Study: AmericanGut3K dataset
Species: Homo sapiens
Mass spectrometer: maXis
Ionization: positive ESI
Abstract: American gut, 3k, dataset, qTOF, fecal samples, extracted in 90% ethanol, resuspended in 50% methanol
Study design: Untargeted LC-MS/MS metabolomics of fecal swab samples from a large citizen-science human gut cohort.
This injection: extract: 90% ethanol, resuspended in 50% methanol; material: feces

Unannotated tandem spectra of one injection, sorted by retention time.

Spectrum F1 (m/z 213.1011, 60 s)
strong (>30%): 195.1226
medium (5-30%): 89.0555 107.0704 119.0610 121.9215 122.0128 130.0836 133.0891 143.9976 151.0962 161.0179 163.0538 185.0057 195.0677 196.1241 203.0014 210.0680 213.1026
weak (<5%): 114.0543

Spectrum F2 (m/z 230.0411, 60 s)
strong (>30%): 230.0423
medium (5-30%): 86.0980 105.0430 126.0559 128.1457 133.0359 139.1136 145.9775 159.1503 168.0538 172.8718 179.0486 183.0942 185.0052 186.0540 201.8383 211.1149

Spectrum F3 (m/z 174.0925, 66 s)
strong (>30%): 156.0106 174.0902
medium (5-30%): 86.0949 111.9809 116.0692 128.1083 130.1203 132.0125 137.0438 146.0989 149.0364 150.0165 156.0985 157.0169 168.9863

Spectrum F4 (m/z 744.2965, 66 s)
strong (>30%): 210.1133 258.1358 276.1461 744.2948
medium (5-30%): 131.0364 145.0497 161.0661 164.1101 174.9701 175.1098 211.1253 224.1378 230.1390 248.1443 276.0728 277.1542 294.1461 327.1042 374.1955 420.1493 488.2390 593.3720 598.0831 600.2380 622.0209 635.8145 644.0013 711.9799

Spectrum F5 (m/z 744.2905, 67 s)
strong (>30%): 258.1376 276.1454 294.1517 744.2944
medium (5-30%): 88.0379 122.0954 132.1098 185.0109 194.1142 210.1111 230.1372 239.0673 248.1491 277.1527 392.1865 420.1953 466.1243 486.1268 510.5957 526.1197 544.1812 582.2355 600.2542 601.2766 605.0137 622.0158 725.1317 726.3020

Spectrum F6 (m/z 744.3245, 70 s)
strong (>30%): 210.1126 258.1329 276.1430
medium (5-30%): 127.0407 164.1082 198.1103 212.1363 226.9277 230.1308 240.1237 277.1432 288.0571 294.1559 295.1620 330.1509 392.1997 402.1621 403.1891 420.1777 543.6108 553.1047 581.5663 622.0338 644.0062 651.5333 675.1062 705.9716 726.2834

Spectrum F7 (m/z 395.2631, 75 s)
strong (>30%): 209.1257
medium (5-30%): 105.0729 209.0474 210.1305 217.0207 221.0113 232.1031 237.0557 246.0973 270.0141 278.0974 299.0657 312.1565 317.0547 320.1473 342.7613 364.8120 378.1506 393.2061
weak (<5%): 116.0713 145.0634 156.0632 195.0659 292.0275 294.0659 294.0930 329.1753 359.1049

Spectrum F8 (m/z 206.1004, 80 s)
strong (>30%): 146.0601 188.0706
medium (5-30%): 118.0654 132.0797 144.0797 159.0903 170.0597 189.0746
weak (<5%): 115.0522 142.0700 143.0720 144.0446 147.0646 160.0765

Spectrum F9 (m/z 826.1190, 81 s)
strong (>30%): 622.0240
medium (5-30%): 118.0677 146.0534 188.0727 189.0748 193.0486 205.0970 206.1002 351.0159 445.1389 477.9620 537.1601 540.0015 558.0247 575.1525 610.5574 623.0297 630.5332 691.0074
weak (<5%): 129.0596 131.0669 170.0666 207.9510 416.9510 440.0040 624.0328 663.9230 733.5601

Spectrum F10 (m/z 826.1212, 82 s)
strong (>30%): 188.0711 622.0266
medium (5-30%): 146.0554 205.0957 287.9477 290.9269 292.9229 331.9490 393.9776 476.0005 540.0073 623.0311 704.4137
weak (<5%): 117.0578 118.0667 189.0735 227.0808 248.9830 250.0669 341.0047 351.9640 373.0897 493.6616 612.0778 621.9427 645.0125 729.5221 799.1870

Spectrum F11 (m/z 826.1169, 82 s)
strong (>30%): 622.0273
medium (5-30%): 146.0591 188.0713 205.0976 540.0096 623.0428
weak (<5%): 115.0528 163.0504 201.0433 227.9308 249.0595 263.9278 266.0081 269.9352 292.9781 329.9545 414.9742 461.7715 489.3864 522.0363 522.5839 622.1170 622.9838 623.9886 695.9698 696.2742 720.7531 785.0475

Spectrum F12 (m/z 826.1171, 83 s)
strong (>30%): 188.0710 622.0295
medium (5-30%): 205.0950 540.0068 623.0329
weak (<5%): 118.0647 190.0816 206.1046 206.9720 227.9886 248.9769 267.9400 311.9426 331.9572 413.9871 455.9930 475.9867 477.9837 478.9918 557.9999 622.9645 630.0832 663.8349

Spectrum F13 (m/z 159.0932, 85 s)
strong (>30%): 159.0914
medium (5-30%): 76.9276 97.0069 101.0007 114.0899 115.0513 117.0565 117.9665 125.0044 132.0807 133.0830
weak (<5%): 115.9762 116.9739 135.9405 141.9678 142.0621

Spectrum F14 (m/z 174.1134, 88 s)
strong (>30%): 100.0764
medium (5-30%): 84.9601 85.9431 118.0871 138.0536 163.9951
weak (<5%): 122.0348 149.9359 150.0138 150.0939

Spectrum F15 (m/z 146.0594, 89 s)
strong (>30%): 118.0663 146.0602
medium (5-30%): 91.0548
weak (<5%): 75.0248 82.0637 86.0979 96.0794

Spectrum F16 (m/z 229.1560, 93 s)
strong (>30%): 86.0973 116.0717 229.1538
medium (5-30%): 75.0429 95.0873 116.0379 128.9474 132.0956 136.0754 141.9554 145.9263 146.9594 163.9439 182.0592 182.0803 183.0878 184.1159 204.9689 211.1084
weak (<5%): 155.0584 211.1382

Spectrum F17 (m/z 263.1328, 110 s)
strong (>30%): 261.1313
medium (5-30%): 263.1336
weak (<5%): 87.0996 144.0639 162.0921 187.0088 188.0688 239.0227

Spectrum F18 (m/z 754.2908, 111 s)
strong (>30%): 138.0547 186.0759 276.1043 479.1866
medium (5-30%): 126.0560 144.0618 156.0774 168.0609 220.0844 240.0201 277.1081 294.1169 311.1261 330.1110 338.1693 439.1437 450.1655 466.1650 477.0839 480.1926 488.5765 516.2678 555.1425 592.0127 619.2040 622.5522 643.0766 669.1579

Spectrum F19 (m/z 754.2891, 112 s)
strong (>30%): 276.1059 479.1923 480.1848
medium (5-30%): 126.0541 138.0579 168.0639 186.0801 216.0866 228.0322 229.1527 277.1147 281.1376 307.0728 345.1552 415.1084 435.0767 445.2346 479.1494 481.1826 515.6000 526.1286 579.2232 609.0751 644.0296 667.0761 705.9871 709.1388 754.2927

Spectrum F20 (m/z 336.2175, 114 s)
strong (>30%): 336.2138
medium (5-30%): 84.0446 116.0706 130.0651 132.1075 157.0778 158.0616 159.0959 160.0814 166.0858 194.1124 197.1210 198.0977 200.0367 221.0943 233.0952 244.0890 255.1700 261.0839 274.1852 289.1761 294.1669 304.7364 315.0961 318.1337 321.1108 330.1794 334.1675

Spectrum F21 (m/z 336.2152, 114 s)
strong (>30%): 336.2168
medium (5-30%): 125.0579 128.0492 152.0683 169.0655 169.0943 170.0547 175.1119 182.1100 193.1118 199.1070 199.1473 205.0984 217.1454 221.1007 227.1199 237.1761 241.9641 242.1502 243.1743 244.1734 262.1253 273.1878 293.1626 293.1909 300.0531 317.1017 334.1728

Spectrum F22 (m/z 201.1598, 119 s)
strong (>30%): 145.1351 201.1615
medium (5-30%): 84.0793 84.9573 86.0953 101.0020 103.0515 114.0904 121.1031 128.1082 131.1161 139.0906 142.1254 146.9660 155.0764 156.0775 157.0198 158.0110 159.1465 160.0769 174.1285 177.0429 178.9678 191.0921 192.1523
weak (<5%): 99.0422 138.0875 176.0942

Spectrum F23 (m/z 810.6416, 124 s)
strong (>30%): 188.0922 608.2286
medium (5-30%): 84.0412 126.0538 128.0683 138.0580 144.0650 154.0479 168.0635 170.0791 171.0852 200.0528 204.0868 218.0670 333.0889 405.0871 405.1428 405.1811 421.1421 502.2181 504.6163 609.2346 612.2003 622.0066 640.5118 687.1102 704.5234 747.7332

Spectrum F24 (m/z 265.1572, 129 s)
strong (>30%): 120.0808 265.1580
medium (5-30%): 92.9501 93.0714 96.0480 104.0521 121.0800 125.0686 128.0655 130.0663 135.0636 150.9527 151.1113 155.1583 163.0892 172.0805 190.0843 191.1190 208.0455 220.0955 221.1096 233.0972 246.1341 260.0547 263.0971
weak (<5%): 159.0661 173.0562 219.1126

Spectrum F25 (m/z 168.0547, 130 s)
strong (>30%): 168.0547
medium (5-30%): 79.0526 84.9597 115.0061 126.0470 128.0390 137.0600 139.0328 139.0533 146.0457 154.0548 163.0246
weak (<5%): 151.0955

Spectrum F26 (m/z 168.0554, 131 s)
strong (>30%): 168.0525
medium (5-30%): 79.0350 79.0546 84.9599 95.0819 102.9710 105.0455 111.0015 115.0525 125.9834 130.0439 132.9783 139.0525 144.9630 145.0799 148.0562 149.0394 149.1165 151.0266 151.0984 163.0237

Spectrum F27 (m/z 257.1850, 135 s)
strong (>30%): 98.0949 257.1841
medium (5-30%): 86.0985 89.0576 95.0845 112.0386 112.0878 113.1078 116.0727 128.0694 130.0639 140.1451 145.1314 152.0722 152.1487 175.1177 181.0241 182.0747 184.0956 194.1301 195.1106 198.0722 200.1124 215.2566 225.0636 232.1074 239.1031 245.0994

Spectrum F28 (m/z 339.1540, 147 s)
strong (>30%): 138.0902 164.0707 182.0813 258.1137
medium (5-30%): 124.0732 132.0723 136.0766 139.0919 140.0717 160.0751 160.8347 166.0494 166.0901 178.0725 183.0845 187.0532 191.1419 198.0782 222.0890 234.1261 247.9311 258.0189 301.0980 304.1106 308.1163 315.1714 321.1779 337.1700

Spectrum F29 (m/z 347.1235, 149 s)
strong (>30%): 347.1242
medium (5-30%): 122.0375 132.0829 138.0573 170.0974 175.1128 182.0835 184.0701 187.0928 195.1134 198.0916 200.0873 226.0849 227.0829 235.0714 237.1841 240.1053 241.1010 242.1052 256.0925 271.0345 287.0948 300.0963 311.0986 319.1201 329.1120 330.0933 345.1090

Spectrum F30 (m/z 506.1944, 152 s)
strong (>30%): 269.1281 315.1349 478.1978 506.1910
medium (5-30%): 118.0658 135.0723 136.0774 167.0910 207.0759 210.0771 225.0318 252.0935 252.1136 254.1173 256.0935 258.1427 267.1443 284.0809 298.1075 299.0918 316.1418 387.1687 433.1728 434.1799 461.1806 489.0944 489.1398 503.2801

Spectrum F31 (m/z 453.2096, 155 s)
strong (>30%): 453.2115
weak (<5%): 119.0709 145.0798 152.0762 167.0876 169.1349 172.1232 200.1108 206.0484 237.1362 246.0423 249.0891 250.1114 290.0789 298.1592 308.0989 330.1641 333.7101 340.1948 350.0966 357.6588 361.1471 368.1187 413.1756 438.8826 451.1599 451.2065 451.2481

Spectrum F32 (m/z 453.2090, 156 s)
strong (>30%): 451.2158 453.2105
medium (5-30%): 393.2076 451.1550
weak (<5%): 81.0754 124.0742 126.0225 155.0318 224.0468 259.0536 262.1605 264.0812 274.1383 275.0926 278.0931 285.1299 297.0937 307.1161 320.1132 330.0959 348.1175 391.1553 394.2198 410.6856 417.1756

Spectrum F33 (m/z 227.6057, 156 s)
strong (>30%): 183.0797 205.0900 207.0566
medium (5-30%): 89.0630 109.0635 114.9710 131.0838 135.0488 139.0517 145.0178 147.0172 149.1004 161.0681 163.0287 167.1077 181.0339 182.0850 189.0423 191.1059 196.0808 197.0781 198.0042 199.0495 204.0917 206.0948 209.1151 210.1462 225.0608

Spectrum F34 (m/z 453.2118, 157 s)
strong (>30%): 451.2147
medium (5-30%): 393.2099 453.2136

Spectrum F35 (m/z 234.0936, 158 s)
strong (>30%): 161.0673 234.0936
medium (5-30%): 86.0967 111.0059 116.0451 133.0612 134.0823 136.9720 138.0325 146.0407 148.0552 149.0231 154.9955 158.0584 161.0463 162.0243 163.9996 178.0440 179.0079 179.1077 181.0388 183.0791 205.0921 211.0760 214.7827 216.0913 225.0591 231.0595

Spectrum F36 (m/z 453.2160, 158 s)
strong (>30%): 451.2154
medium (5-30%): 393.2100 453.2143

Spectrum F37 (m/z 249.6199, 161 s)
strong (>30%): 163.0260 181.0400 205.0901 207.0551 227.1061
medium (5-30%): 100.9834 110.0469 118.9985 137.0569 139.0504 145.0211 146.0605 157.0750 159.0121 161.0646 174.0726 178.0960 183.0783 189.0451 196.0859 205.0413 206.1002 207.0864 209.1053 218.1027 225.0655 227.0597 233.0727

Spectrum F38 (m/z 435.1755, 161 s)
strong (>30%): 133.0857 233.0966 279.0977 299.1257 312.1369 329.1363 341.1336 415.2553 416.2570 433.2781 435.1748
medium (5-30%): 89.0642 134.0883 136.0886 137.0614 205.0939 254.1148 283.1311 297.1443 311.1306 325.1595 330.1359 343.1595 373.1433 417.1667 417.2563 432.2932 433.2268

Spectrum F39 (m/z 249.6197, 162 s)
strong (>30%): 161.0654 207.0531 227.1038
medium (5-30%): 89.0610 139.0509 145.0178 163.0260 174.0745 181.0389 183.0782 189.0402 196.0863 205.0918 233.0696 234.7944 248.0952
weak (<5%): 124.9942 147.0339 149.0407 149.1311 161.0089 162.0348 171.0302 211.0516 218.1100 225.0429 225.1073 228.1081

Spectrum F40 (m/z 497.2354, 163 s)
strong (>30%): 495.2420
medium (5-30%): 437.2377 497.2398

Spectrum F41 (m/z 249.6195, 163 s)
strong (>30%): 205.0906 207.0557 227.1048
medium (5-30%): 98.0628 139.0485 145.0170 154.9165 161.0612 163.0271 166.0828 173.9431 174.0748 181.0426 183.0767 187.0840 189.0455 190.0466 196.0883 210.0685 211.0530 217.0407 218.0948 219.0760 221.0597 224.9993 230.0790 233.0671 233.1096

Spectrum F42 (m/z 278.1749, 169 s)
strong (>30%): 278.1729
medium (5-30%): 114.1028 115.0073 131.1282 138.0332 146.0393 148.0116 165.0696 168.0564 174.0642 183.0772 189.0645 192.1015 196.0878 199.1202 205.0153 218.1004 225.0911 232.1075 234.0930 257.1124 259.1423 268.1077 270.1576
weak (<5%): 87.1008 133.0186 147.0457 204.1110

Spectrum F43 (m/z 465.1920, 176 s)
strong (>30%): 447.1803 465.1896
medium (5-30%): 164.0803 186.0639 281.1019 282.1089 283.1201 303.1554 309.1311 310.1394 390.1246 448.1870
weak (<5%): 214.1098 252.0668 253.0665 253.0977 254.0871 271.1120 280.0981 285.1838 344.1130 359.1196 377.1206 403.1710 419.1525 434.1551 435.1621 462.2041

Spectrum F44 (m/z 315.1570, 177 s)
strong (>30%): 315.1573
medium (5-30%): 207.0533 251.0828 277.0981 293.1457
weak (<5%): 87.0448 89.0593 102.0700 133.0867 144.0753 161.0699 163.0315 166.0914 177.1110 181.0384 183.0775 189.0432 196.0867 205.0916 218.0982 221.1325 227.1027 233.0674 269.8922 271.1294 294.1472 296.1860 303.1151

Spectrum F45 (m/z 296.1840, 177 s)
strong (>30%): 89.0604 133.0855
medium (5-30%): 80.0531 102.0643 124.0809 142.0960 146.0923 155.0982 166.0915 175.0918 177.1124 221.1374 294.1849
weak (<5%): 87.0462 90.0604 102.0205 111.0716 117.0689 122.0970 150.0613 156.0975 168.1057 190.1147 196.0949 250.1252 251.1377 252.0937 294.1379

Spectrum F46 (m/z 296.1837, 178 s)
strong (>30%): 89.0593 133.0870 177.1124
medium (5-30%): 80.0552 87.0427 102.0687 111.0699 124.0807 145.0797 155.0999 168.1110 199.1249 278.7733 294.1962
weak (<5%): 91.0632 103.0620 112.1110 130.0728 134.0938 136.1057 145.0450 146.0970 182.0814 191.0952 227.0025 252.1378 275.2530 294.1061

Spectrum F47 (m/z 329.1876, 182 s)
strong (>30%): 89.0597 166.0898 188.1033
medium (5-30%): 84.0851 87.0449 90.0619 122.0612 133.0872 134.0893 144.0777 145.0833 147.0798 150.0503 156.1041 161.0663 175.1005 177.1134 221.1374 224.0766 232.1278 248.1140 287.1458 291.0619 311.1334 312.0827 318.1974 327.1187
weak (<5%): 210.1216

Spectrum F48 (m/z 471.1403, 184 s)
strong (>30%): 264.0884 323.1047 394.1147 453.1282 471.1357
medium (5-30%): 89.0598 125.0628 133.0890 136.0778 165.0673 222.0735 235.0911 237.0918 239.1640 255.1020 274.0804 274.1034 289.1025 309.0825 325.1182 333.0880 348.1032 349.1146 350.0896 375.0861 454.1316 456.2177 469.2220

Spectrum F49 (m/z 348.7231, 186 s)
strong (>30%): 89.0590 133.0860 177.1120 347.1860
medium (5-30%): 80.0541 87.0468 102.0679 124.0788 146.0947 147.0446 155.1003 199.1227 221.1395 243.1576 340.2099
weak (<5%): 90.0640 103.0401 107.0695 115.0803 131.0688 147.0947 151.1114 161.0599 164.1091 168.1096 265.1662 319.2014 328.1491

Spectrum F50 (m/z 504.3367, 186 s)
strong (>30%): 98.0835 133.0881 196.0713 221.1404 445.1651 487.1754 487.3073 502.3033 504.3351
medium (5-30%): 89.0572 97.0753 99.0902 115.0749 177.0522 177.1140 179.0680 225.1479 253.0871 255.0872 274.1458 282.1534 294.0930 320.1178 391.1005 447.6903 468.2770 481.1826 488.1719

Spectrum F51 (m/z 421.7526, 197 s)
strong (>30%): 89.0608 103.0382 133.0860 177.1123 221.1390 243.1521 406.2492 414.7641
medium (5-30%): 80.0537 87.0420 102.0670 124.0812 134.0886 155.1010 156.0783 173.0792 194.0565 199.1258 239.1523 251.0800 265.1702 295.1584 309.1879 331.2052 353.2292 415.2672 419.2329 420.2446
